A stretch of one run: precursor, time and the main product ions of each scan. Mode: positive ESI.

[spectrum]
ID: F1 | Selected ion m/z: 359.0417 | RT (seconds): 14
96.9201(12); 114.8928(2); 199.9880(4); 204.0225(6); 241.0158(3); 243.0294(3); 255.0309(3); 257.0498(2)
269.0492(19); 287.2243(2); 301.0340(7); 315.0453(3); 341.0245(3); 359.0430(100)

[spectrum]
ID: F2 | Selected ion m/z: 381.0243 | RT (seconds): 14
80.9477(5); 82.9433(20); 196.8585(6); 199.9917(7); 203.0516(100); 206.8903(10); 207.0118(16); 228.0210(5)
254.8161(6); 274.8781(5); 274.9130(8); 323.0125(6); 337.0320(5); 381.0264(46)

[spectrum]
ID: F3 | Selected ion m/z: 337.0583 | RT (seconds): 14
96.9214(9); 138.0511(5); 178.0040(8); 180.9028(3); 203.0736(6); 204.0238(13); 216.8849(3); 219.0280(3)
222.8705(5); 229.9979(4); 247.0583(5); 261.0507(6); 279.0557(12); 337.0591(100)

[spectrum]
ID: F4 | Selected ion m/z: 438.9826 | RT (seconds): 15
80.9482(21); 164.9295(13); 196.8643(6); 198.8613(6); 206.8957(6); 207.0146(8); 208.8927(5); 254.8237(6)
255.0290(7); 256.8175(8); 381.0224(23); 390.9855(12); 403.0053(100); 404.0125(27)

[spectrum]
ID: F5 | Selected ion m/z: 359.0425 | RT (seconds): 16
138.0503(3); 146.0148(2); 199.9904(5); 204.0237(3); 226.0038(2); 255.0291(3); 257.0490(2); 269.0483(20)
270.0490(2); 271.0551(2); 287.0554(3); 301.0362(6); 315.0526(4); 359.0425(100)

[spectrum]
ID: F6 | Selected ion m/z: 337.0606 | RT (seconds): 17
132.0011(4); 146.0179(4); 175.0440(2); 178.0078(2); 203.0764(6); 204.0228(13); 205.0298(1); 221.0866(2)
233.0466(3); 235.0677(2); 247.0679(4); 279.0550(9); 293.0744(1); 337.0606(100)

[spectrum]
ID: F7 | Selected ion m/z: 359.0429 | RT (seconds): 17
138.0493(2); 160.0312(1); 199.9897(8); 204.0228(4); 239.1198(2); 255.0298(2); 257.0468(4); 269.0491(17)
287.0576(3); 297.0351(2); 301.0401(8); 315.0521(2); 341.0288(2); 359.0422(100)

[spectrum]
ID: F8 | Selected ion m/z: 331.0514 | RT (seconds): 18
135.0014(4); 166.9623(6); 181.0003(4); 201.0529(4); 207.0413(6); 225.0523(11); 243.0665(11); 251.0308(5)
269.0411(5); 270.0582(4); 287.0531(17); 288.0570(6); 305.0608(19); 331.0523(100)

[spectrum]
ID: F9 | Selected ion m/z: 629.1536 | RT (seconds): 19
203.0739(3); 204.0196(1); 279.0533(4); 315.0765(14); 316.0777(2); 336.9886(1); 337.0609(100); 338.0623(12)
339.0557(2); 375.0121(1); 403.0038(2); 412.9651(1); 629.1534(10)

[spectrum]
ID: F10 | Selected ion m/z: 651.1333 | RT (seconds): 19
196.8803(2); 203.0493(4); 219.0266(2); 269.0499(6); 301.0401(3); 315.0325(3); 315.0787(100); 316.0813(11)
337.0663(3); 359.0423(74); 360.0484(9); 403.0085(6); 438.9837(3); 651.1346(24)

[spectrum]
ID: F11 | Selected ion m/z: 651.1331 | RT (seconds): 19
199.9893(3); 269.0436(4); 301.0398(3); 315.0786(100); 316.0797(10); 337.0593(5); 353.0352(2); 359.0424(68)
360.0416(6); 375.0148(3); 403.0053(4); 438.9937(3); 473.9791(2); 651.1293(24)

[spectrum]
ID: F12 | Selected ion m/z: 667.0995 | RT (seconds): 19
250.9248(8); 315.0794(57); 331.0540(11); 337.0617(19); 359.0374(11); 375.0103(100); 376.0215(19); 377.0078(12)
381.0292(11); 396.9943(12); 557.5387(7); 594.8450(8); 622.0350(54); 667.0994(85)

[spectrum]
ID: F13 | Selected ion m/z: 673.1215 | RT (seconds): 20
315.0782(56); 316.0827(7); 337.0609(98); 338.0639(8); 353.0334(6); 359.0400(7); 377.0314(7); 381.0208(26)
382.0222(8); 454.9562(7); 460.9659(10); 490.9359(7); 494.9427(6); 673.1185(100)

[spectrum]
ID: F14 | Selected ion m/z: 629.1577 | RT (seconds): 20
128.0009(2); 203.0597(2); 203.0737(2); 204.0226(2); 279.0499(3); 315.0801(19); 316.0807(3); 335.0346(3)
336.9890(1); 337.0616(100); 338.0624(18); 339.0686(3); 556.9981(2); 629.1490(13)

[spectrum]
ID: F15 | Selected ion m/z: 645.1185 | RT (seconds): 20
147.0763(5); 203.0728(6); 284.0284(5); 315.0729(6); 316.0784(7); 353.0339(100); 354.0372(8); 355.0262(6)
359.0451(10); 384.9422(5); 468.0228(4); 544.9276(5); 558.9823(5); 645.1276(17)

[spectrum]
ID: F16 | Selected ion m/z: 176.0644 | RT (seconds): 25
115.9592(4); 117.9517(7); 157.0145(9); 176.0629(100)

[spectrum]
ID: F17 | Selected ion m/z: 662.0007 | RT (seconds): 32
80.9497(9); 270.8664(9); 284.8422(7); 315.0770(15); 387.0245(7); 447.0566(7); 470.0440(7); 497.8307(12)
498.0881(9); 523.0128(9); 535.5015(12); 566.8718(9); 622.0287(22); 659.9854(100)

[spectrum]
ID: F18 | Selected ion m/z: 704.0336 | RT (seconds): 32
87.0188(15); 203.0531(7); 351.9608(4); 374.7910(4); 381.0174(4); 465.8443(4); 466.8295(3); 466.9667(4)
604.9055(3); 609.4532(4); 643.4042(5); 644.0120(100); 645.0131(17); 646.0125(5)

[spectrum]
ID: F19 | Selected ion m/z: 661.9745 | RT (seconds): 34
263.0907(9); 264.8685(10); 317.0899(9); 323.0120(11); 331.0438(10); 375.9735(9); 403.1087(9); 432.0932(10)
503.9167(9); 506.4707(11); 571.8564(9); 602.0203(11); 627.0065(9); 659.9885(100)

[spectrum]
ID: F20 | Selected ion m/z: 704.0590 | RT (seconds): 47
426.8734(3); 518.0121(4); 602.0136(3); 614.7421(2); 628.7580(2); 643.9042(2); 644.0138(100); 645.0215(11)
646.0212(10); 648.8380(3); 655.9768(3); 682.5251(2); 686.9869(2); 689.7684(2)

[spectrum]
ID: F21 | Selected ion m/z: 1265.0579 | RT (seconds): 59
158.9612(8); 496.7088(5); 644.0159(100); 645.0024(15); 646.0190(14); 785.7416(8); 887.2823(8); 974.7286(8)
1090.2515(8); 1118.1667(9); 1130.7976(8); 1184.1115(7); 1206.6002(7); 1217.6534(10)

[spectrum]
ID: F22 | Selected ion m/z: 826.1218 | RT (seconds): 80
146.0584(7); 188.0706(15); 201.0616(21); 205.0968(48); 207.1075(7); 578.4239(6); 617.8351(7); 618.9622(7)
622.0264(100); 623.0349(16); 643.9957(10); 678.8608(7); 746.7851(6); 762.7632(7)

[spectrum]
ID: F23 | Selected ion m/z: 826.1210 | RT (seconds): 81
144.0780(6); 188.0708(17); 203.0530(7); 205.0970(40); 223.1000(6); 249.0665(8); 252.9739(8); 355.1561(7)
427.0360(6); 447.0061(6); 516.9596(8); 622.0286(100); 623.0286(9); 648.8966(7)

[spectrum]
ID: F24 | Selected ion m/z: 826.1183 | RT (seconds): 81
188.0697(13); 205.0945(28); 206.0992(10); 249.0528(6); 251.0698(7); 304.9781(7); 360.9925(8); 373.9639(6)
394.9740(6); 621.9729(9); 622.0296(100); 623.0258(14); 645.0351(6); 738.0962(6)

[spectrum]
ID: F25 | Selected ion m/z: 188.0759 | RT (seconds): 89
118.0650(19); 127.9813(13); 130.9839(24); 142.0605(23); 143.0743(30); 143.9882(15); 144.0803(66); 146.0342(12)
146.0581(100); 146.9888(12); 147.0611(20); 170.0591(60); 181.9722(10); 182.9501(14)

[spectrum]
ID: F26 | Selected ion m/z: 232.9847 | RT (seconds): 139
84.9581(11); 125.9348(5); 153.0123(9); 153.0362(28); 154.0332(8); 220.1252(13); 231.0543(5); 232.9811(100)

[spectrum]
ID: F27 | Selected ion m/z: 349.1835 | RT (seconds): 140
205.0324(5); 232.9863(10); 244.9757(11); 258.9671(6); 260.9662(4); 262.9788(4); 280.9993(5); 282.0113(9)
299.0071(4); 303.9788(6); 304.0235(4); 317.1389(6); 321.0782(6); 349.1858(100)

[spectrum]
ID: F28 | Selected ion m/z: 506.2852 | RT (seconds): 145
110.0751(23); 159.0905(23); 175.1257(25); 426.8760(20); 465.2507(19); 472.7559(42); 478.7773(22); 488.2563(33)
489.3193(24); 489.7668(19); 492.0191(28); 501.7773(20); 502.0333(19); 506.2784(100)

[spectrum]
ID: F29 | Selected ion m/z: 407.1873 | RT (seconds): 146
86.0955(53); 129.0795(17); 129.1012(49); 159.0874(20); 175.1174(32); 199.0762(16); 238.1216(16); 239.1154(15)
271.1783(16); 288.2064(66); 288.2695(19); 394.4653(15); 401.2892(24); 407.1882(100)

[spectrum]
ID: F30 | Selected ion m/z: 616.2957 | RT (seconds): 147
102.0538(38); 149.0160(35); 228.9142(44); 229.9198(59); 232.9189(45); 246.9217(37); 311.9454(53); 336.9493(61)
540.0148(100); 554.6014(38); 556.2819(36); 558.0187(65); 610.3094(38); 616.2986(89)

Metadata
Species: Homo sapiens
Mass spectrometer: maXis
Preparation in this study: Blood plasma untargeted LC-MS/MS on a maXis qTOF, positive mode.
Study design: Human blood plasma was collected over time after a dose of probe drugs (omeprazole, dextromethorphan, caffeine, midazolam) before and after antibiotic treatment to test how the gut microbiome affects drug metabolism. The data also serve to test ion identity networking.
Material: blood plasma
Method: LC-MS/MS positive mode maXis
Clinical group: after antibiotics
Time: 005 min after dosing
Treatment: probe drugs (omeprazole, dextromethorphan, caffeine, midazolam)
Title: INN - Drug Metabolism Blood
Repository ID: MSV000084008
